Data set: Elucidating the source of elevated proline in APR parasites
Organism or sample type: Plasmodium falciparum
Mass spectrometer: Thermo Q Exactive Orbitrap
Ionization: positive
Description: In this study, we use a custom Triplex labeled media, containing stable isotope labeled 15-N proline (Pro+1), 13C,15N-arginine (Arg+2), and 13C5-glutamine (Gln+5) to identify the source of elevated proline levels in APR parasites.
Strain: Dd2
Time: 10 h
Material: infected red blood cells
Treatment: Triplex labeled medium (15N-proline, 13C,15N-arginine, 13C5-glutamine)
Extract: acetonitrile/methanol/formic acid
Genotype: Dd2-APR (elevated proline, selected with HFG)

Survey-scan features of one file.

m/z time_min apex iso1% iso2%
227.044 7.36 3.9e5 - -
159.018 7.36 1.9e5 - -
91.000 7.36 1.7e5 - -
261.145 7.36 1.6e5 - -
144.982 7.37 3.5e5 - -
72.081 7.37 3.6e5 - -
118.086 7.37 1.1e6 7 -
238.088 7.37 2.3e5 - -
298.025 7.38 8.4e5 9 -
510.039 7.38 3.4e5 16 -
226.861 7.38 3.0e5 - -
304.895 7.38 1.9e5 - -
578.026 7.38 1.6e5 - -
374.063 7.38 1.5e5 - -
442.051 7.38 2.3e5 16 -
247.129 7.39 2.8e5 14 -
157.097 7.39 2.0e5 - -
169.094 7.39 1.6e5 - -
77.038 7.39 2.8e5 - -
132.102 7.41 3.8e5 7 -
165.114 7.41 2.1e5 - -
142.948 7.42 7.4e5 - -
390.875 7.44 3.6e5 - -
458.862 7.44 2.9e5 - -
526.850 7.44 2.8e5 - -
594.837 7.44 2.1e5 - -
662.825 7.44 2.0e5 - -
254.900 7.44 1.2e6 - -
322.887 7.44 9.1e5 - -
300.905 7.44 4.0e5 - -
186.912 7.44 1.9e5 - -
436.880 7.44 1.7e5 - -
118.123 7.45 1.9e5 - -
510.834 7.45 1.6e5 - -
374.859 7.45 4.7e5 - -
182.986 7.45 3.7e5 - -
172.095 7.45 3.1e5 - -
442.847 7.45 2.8e5 - -
306.871 7.46 5.7e5 - -
250.178 7.46 2.9e5 - -
